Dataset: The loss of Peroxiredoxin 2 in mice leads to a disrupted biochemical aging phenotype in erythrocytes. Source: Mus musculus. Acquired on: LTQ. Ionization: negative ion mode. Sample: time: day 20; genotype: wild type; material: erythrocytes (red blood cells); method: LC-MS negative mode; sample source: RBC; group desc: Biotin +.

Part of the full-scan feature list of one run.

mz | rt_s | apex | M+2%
574.2 | 338 | 2.8e4 | -
664.4 | 338 | 2.0e4 | -
314.7 | 338 | 1.8e4 | -
765.5 | 338 | 1.7e4 | -
482.4 | 338 | 1.3e4 | -
820.2 | 339 | 3.7e4 | -
560.6 | 339 | 1.9e4 | -
354.5 | 339 | 1.5e4 | -
885.7 | 339 | 1.3e4 | -
566.4 | 339 | 5.3e4 | -
603.3 | 339 | 4.4e4 | -
476.3 | 339 | 1.8e4 | -
505.6 | 339 | 1.4e4 | -
283.3 | 339 | 5.2e6 | 2
568.0 | 339 | 8.7e4 | -
329.0 | 339 | 6.3e4 | -
601.2 | 339 | 3.5e4 | -
113.1 | 339 | 2.2e4 | -
447.5 | 339 | 2.2e4 | -
328.4 | 339 | 1.7e4 | -
372.6 | 339 | 1.5e4 | -
215.3 | 339 | 1.3e4 | -
407.4 | 340 | 1.5e4 | -
776.7 | 341 | 1.7e4 | -
441.4 | 341 | 1.4e4 | -
794.2 | 341 | 2.7e4 | -
808.0 | 342 | 4.9e4 | -
453.3 | 342 | 4.1e4 | 15
496.7 | 342 | 3.9e4 | -
514.4 | 342 | 2.8e4 | -
528.6 | 342 | 2.1e4 | -
469.2 | 342 | 1.4e4 | -
833.9 | 342 | 7.4e4 | -
856.0 | 342 | 5.2e4 | -
843.1 | 342 | 2.1e4 | -
269.3 | 342 | 1.9e4 | -
791.9 | 342 | 1.3e4 | -
219.3 | 344 | 1.6e5 | -
355.1 | 344 | 2.5e4 | -
334.6 | 344 | 3.6e4 | -
333.5 | 344 | 2.2e4 | -
405.5 | 344 | 2.0e4 | -
855.5 | 344 | 1.9e4 | -
842.1 | 345 | 2.9e4 | -
478.3 | 345 | 2.8e4 | -
807.2 | 345 | 2.2e4 | -
252.6 | 345 | 1.4e4 | -
876.6 | 345 | 1.3e4 | -
293.2 | 346 | 2.7e4 | -
528.3 | 346 | 2.1e4 | -
339.4 | 346 | 1.7e4 | -
627.3 | 346 | 1.5e4 | -
452.3 | 346 | 1.3e4 | -
862.1 | 346 | 1.3e4 | -
245.2 | 346 | 4.1e4 | -
297.3 | 346 | 2.4e4 | -
806.0 | 346 | 1.2e4 | -
777.0 | 347 | 6.3e4 | -
443.2 | 347 | 2.4e4 | -
406.5 | 347 | 2.4e4 | -
792.5 | 347 | 1.8e4 | -
329.3 | 347 | 2.2e4 | -
236.3 | 347 | 1.3e4 | -
506.2 | 347 | 1.3e4 | -
332.4 | 348 | 3.4e4 | -
718.6 | 348 | 1.8e4 | -
346.4 | 348 | 6.4e4 | -
763.1 | 348 | 4.0e4 | -
299.3 | 348 | 1.8e4 | -
738.5 | 348 | 2.8e4 | -
478.4 | 349 | 4.4e4 | -
773.6 | 349 | 1.3e4 | -
648.6 | 349 | 4.5e4 | -
559.5 | 349 | 2.5e4 | -
774.8 | 349 | 1.8e4 | -
331.3 | 350 | 1.2e5 | -
106.0 | 350 | 2.4e4 | -
536.6 | 350 | 2.3e4 | -
794.5 | 350 | 1.3e4 | -
742.5 | 350 | 1.5e4 | -
887.1 | 351 | 1.7e4 | -
761.6 | 351 | 1.3e4 | -
330.7 | 351 | 1.5e4 | -
620.6 | 351 | 2.3e4 | -
350.6 | 352 | 8.9e4 | 8
349.6 | 352 | 2.3e4 | -
459.5 | 352 | 1.4e4 | -
789.5 | 352 | 2.9e4 | -
632.9 | 353 | 1.6e4 | -
621.6 | 353 | 1.3e4 | -
762.6 | 353 | 1.3e4 | -
873.6 | 353 | 5.5e4 | -
838.4 | 354 | 1.4e4 | -
311.4 | 355 | 8.6e4 | 11
836.1 | 355 | 2.1e4 | -
858.1 | 355 | 2.1e4 | -
788.4 | 355 | 1.5e4 | -
835.5 | 355 | 1.8e4 | -
860.0 | 356 | 4.1e4 | -
886.1 | 356 | 1.6e4 | -
